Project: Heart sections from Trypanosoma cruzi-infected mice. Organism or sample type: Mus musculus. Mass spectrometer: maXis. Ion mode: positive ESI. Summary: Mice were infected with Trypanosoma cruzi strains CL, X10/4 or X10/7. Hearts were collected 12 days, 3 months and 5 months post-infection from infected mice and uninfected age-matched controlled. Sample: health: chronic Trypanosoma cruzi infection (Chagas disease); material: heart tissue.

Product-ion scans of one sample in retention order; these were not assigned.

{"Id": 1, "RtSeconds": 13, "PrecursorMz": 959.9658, "masses": [95.0891,106.9698,113.0702,141.0039,171.0765,234.9708,245.9395,247.9310,260.8712,265.9546,269.9697,270.9435,271.9479,288.0102,290.9467,341.9331,355.9169,357.9068,363.1663,453.9445,509.7326,563.7742,579.9409,600.9833,713.9578,837.8697,957.9927,959.9642], "heights": [11,11,16,13,21,23,21,35,11,12,11,11,14,11,14,23,12,15,12,12,13,21,14,15,34,11,100,74]}

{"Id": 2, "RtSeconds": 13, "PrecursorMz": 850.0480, "masses": [95.0124,155.0002,175.9898,182.9692,185.9581,218.9621,236.9686,245.9389,246.9228,247.9309,297.9485,299.9300,317.9450,319.9331,320.9175,359.9507,563.9655,635.9789,655.9633,656.9771,675.9757,693.9373,693.9976,695.9888,808.0039,809.0073,810.0208,850.0466], "heights": [4,4,10,3,4,3,3,13,3,6,3,8,4,5,5,4,5,5,6,3,22,3,6,6,100,15,3,12]}

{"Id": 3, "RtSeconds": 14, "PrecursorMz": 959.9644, "masses": [169.9548,186.1245,233.9768,286.0749,313.9115,342.9275,437.9095,442.7428,452.9901,545.9130,565.9681,579.9379,601.9404,617.1285,637.6768,670.7750,685.8062,704.9973,740.4890,751.9824,780.8242,801.9714,825.9626,915.7820,951.2418,956.9362,957.9879,959.9608], "heights": [7,5,6,7,6,6,7,8,3,3,6,7,4,4,3,4,4,5,3,4,4,6,10,7,4,6,22,100]}

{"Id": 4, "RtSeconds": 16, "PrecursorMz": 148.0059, "masses": [84.0466,84.0812,85.0511,85.0862,102.0574,130.0515,131.0382,131.0926,148.0070], "heights": [100,16,9,9,12,12,4,4,4]}

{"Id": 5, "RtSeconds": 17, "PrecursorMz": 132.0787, "masses": [86.0730,87.0577,87.0808,90.0569,114.0689,115.0489,132.0785], "heights": [3,17,7,100,6,4,94]}

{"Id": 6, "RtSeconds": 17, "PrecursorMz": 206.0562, "masses": [84.0480,84.0830,84.9891,85.0306,85.0858,86.0331,86.0960,87.0363,103.0396,105.0049,130.0845,146.0537,149.0570,161.0541,182.9996,184.0107,204.1240], "heights": [3,3,5,100,4,29,8,6,4,3,3,5,3,4,3,6,4]}

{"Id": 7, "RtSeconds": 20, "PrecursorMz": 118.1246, "masses": [76.9300,86.9921,100.0281,100.1141,105.0056,112.9863,118.1250], "heights": [6,5,8,59,7,3,100]}

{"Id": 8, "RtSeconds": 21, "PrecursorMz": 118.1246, "masses": [85.0925,86.9621,100.1129,101.1198,102.0219,118.1239], "heights": [15,11,47,7,9,100]}

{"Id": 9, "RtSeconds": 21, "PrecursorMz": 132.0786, "masses": [86.0982,87.0570,87.0798,90.0569,114.0681,132.0784], "heights": [20,17,8,100,5,59]}

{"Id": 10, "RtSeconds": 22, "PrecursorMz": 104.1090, "masses": [86.0659,86.1504,95.3258,97.5167,104.1102], "heights": [17,5,11,7,100]}

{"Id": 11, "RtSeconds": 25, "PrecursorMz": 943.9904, "masses": [120.9647,134.9831,136.0639,137.0478,146.1616,147.1690,159.0290,174.9998,181.0369,274.9059,282.8329,339.0396,357.9543,388.8989,396.7657,505.9766,511.9458,534.9161,541.0568,549.0222,566.7648,568.7573,570.8034,609.7166,641.9777,773.9012,878.0200,943.9955], "heights": [7,8,10,13,9,8,9,10,9,8,8,13,8,8,8,8,8,11,8,7,9,9,7,8,10,7,7,100]}

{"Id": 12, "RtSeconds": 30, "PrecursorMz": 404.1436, "masses": [136.0635,137.0468,268.1063], "heights": [100,11,10]}

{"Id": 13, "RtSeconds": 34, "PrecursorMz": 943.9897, "masses": [136.0661,137.0482,195.0099,270.9591,276.9329,292.0490,346.9462,429.0642,434.9359,442.9114,569.9987,574.8930,578.6950,589.9299,608.7496,622.8220,635.1300,723.8951,728.7525,745.9654,780.0068,803.9448,922.0132,943.9911], "heights": [6,32,10,10,10,7,6,4,6,7,10,12,7,5,6,7,3,10,5,13,7,7,5,100]}

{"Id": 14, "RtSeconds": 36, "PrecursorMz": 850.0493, "masses": [136.0637,153.9855,175.9874,194.0038,234.9647,244.9264,245.9435,246.9156,247.9327,247.9660,248.9203,254.9714,257.9505,287.9509,299.9337,317.9377,319.9355,339.9388,357.9759,359.9416,429.9544,431.9524,523.9430,543.9585,675.9747,808.0001,809.0016,850.0472], "heights": [6,4,6,5,3,5,4,3,5,4,11,4,6,3,4,6,4,4,3,5,3,6,5,12,20,100,28,4]}

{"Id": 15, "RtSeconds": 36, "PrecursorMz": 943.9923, "masses": [137.0468,186.0289,250.9101,251.0435,261.0002,277.1348,372.9020,428.9224,437.8619,488.7992,551.1041,556.3901,560.3428,576.3057,608.8164,616.8615,665.8957,679.9840,886.4834,901.2438,943.9958], "heights": [6,10,7,9,14,9,10,10,7,10,5,14,15,10,8,11,7,11,6,4,100]}

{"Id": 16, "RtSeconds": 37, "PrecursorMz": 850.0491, "masses": [90.0167,107.9774,137.0440,182.9718,212.9184,245.9397,246.9215,250.9096,266.9247,283.9170,297.9348,299.9247,315.9469,319.9315,329.0497,339.9417,357.9586,359.9393,428.8428,451.9489,543.9532,563.9709,655.9760,675.9853,697.0095,807.9994,809.0012,850.0541], "heights": [5,4,6,4,8,16,7,4,7,4,4,5,4,10,4,10,4,4,4,5,7,6,4,13,4,100,18,6]}

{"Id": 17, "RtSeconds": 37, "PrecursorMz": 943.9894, "masses": [137.0487,152.0523,158.0509,160.9551,192.9961,223.9977,236.0220,279.0606,290.9717,291.0659,299.0219,316.1437,343.0707,403.1157,440.9843,448.0451,508.0094,579.9539,665.0485,673.0063,684.0327,722.7621,769.9612,778.1747,843.0153,903.0091,928.6806,943.9930], "heights": [34,11,14,11,8,19,16,13,11,10,16,8,10,11,11,18,14,8,11,14,9,7,14,9,11,8,8,100]}

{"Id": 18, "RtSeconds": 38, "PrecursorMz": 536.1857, "masses": [110.0348,119.0400,133.0485,136.0633,137.0476,138.0506,268.1070], "heights": [3,2,2,100,57,4,14]}

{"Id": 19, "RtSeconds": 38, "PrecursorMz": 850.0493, "masses": [92.0320,95.0132,153.9774,166.0331,172.0048,175.9881,181.9621,183.9569,212.9216,234.9638,245.9428,246.9096,256.9758,299.9268,319.9366,359.9463,360.9220,543.9583,563.9686,583.9556,594.0222,635.9681,675.9794,695.9691,807.8332,807.9990,808.9867,850.0488], "heights": [6,7,4,4,4,11,4,6,7,5,30,6,4,14,7,6,4,13,16,5,4,7,26,5,5,100,17,9]}

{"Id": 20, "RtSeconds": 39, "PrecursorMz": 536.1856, "masses": [136.0636,137.0479,138.0528,159.0317,268.1066], "heights": [100,65,4,3,13]}

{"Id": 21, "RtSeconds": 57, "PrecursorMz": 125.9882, "masses": [81.0735,84.9616,96.9939,102.9707,120.9824,121.9894], "heights": [5,100,5,31,29,6]}

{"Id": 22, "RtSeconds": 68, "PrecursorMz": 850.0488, "masses": [102.9788,185.9481,243.9452,245.9390,247.9283,257.9580,265.9410,266.9316,276.9657,297.9323,317.9386,319.9330,359.9498,451.9629,471.9648,563.9651,565.9776,583.9833,635.9798,655.9800,675.9821,677.9846,693.9858,695.9882,808.0027,808.1466,809.0011,850.0421], "heights": [6,7,4,8,6,4,4,9,5,6,5,6,7,5,7,9,4,6,6,7,21,6,5,5,100,4,15,20]}

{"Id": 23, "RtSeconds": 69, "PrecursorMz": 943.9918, "masses": [136.0632,324.8091,328.9035,375.3744,386.8135,474.9987,501.8996,503.8125,545.7731,566.5018,574.3701,580.9679,591.6406,660.8922,684.7748,740.7747,770.8412,850.0369,863.5894,881.9630,919.2170,942.0051,943.9907], "heights": [7,4,6,8,5,10,10,7,4,10,4,6,6,6,4,3,4,6,4,4,6,4,100]}

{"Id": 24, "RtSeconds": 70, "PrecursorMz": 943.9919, "masses": [100.1131,137.0500,137.0934,163.0322,247.9353,284.8709,298.0900,303.9471,331.2163,335.2458,336.2060,364.9240,366.3813,475.8385,527.9084,545.9504,555.0601,565.9638,582.8856,650.8425,693.7601,694.1451,698.8584,707.7648,708.3784,833.8291,934.9034,943.9857], "heights": [16,11,10,11,9,9,10,10,11,6,9,10,11,7,10,7,10,11,8,7,12,7,16,6,10,9,6,100]}

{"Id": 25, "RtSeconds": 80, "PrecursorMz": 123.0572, "masses": [80.0510,96.0454,123.0582], "heights": [63,25,100]}

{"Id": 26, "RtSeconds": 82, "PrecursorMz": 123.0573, "masses": [79.0023,80.0501,81.0540,95.0513,96.0425,96.0573,97.0087,123.0568], "heights": [11,97,8,7,21,12,7,100]}

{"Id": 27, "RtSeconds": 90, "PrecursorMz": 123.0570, "masses": [78.0338,80.0522,96.0464,106.0328,123.0572], "heights": [4,36,40,6,100]}

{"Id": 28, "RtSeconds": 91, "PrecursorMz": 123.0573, "masses": [78.0363,80.0522,95.0587,96.0455,123.0569], "heights": [24,100,4,10,87]}

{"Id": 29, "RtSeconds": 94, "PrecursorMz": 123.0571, "masses": [80.0528,96.0474,123.0571], "heights": [28,14,100]}

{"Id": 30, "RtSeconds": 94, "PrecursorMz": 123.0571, "masses": [78.0375,80.0528,96.0479,105.0490,106.0294,123.0580], "heights": [19,59,16,7,7,100]}
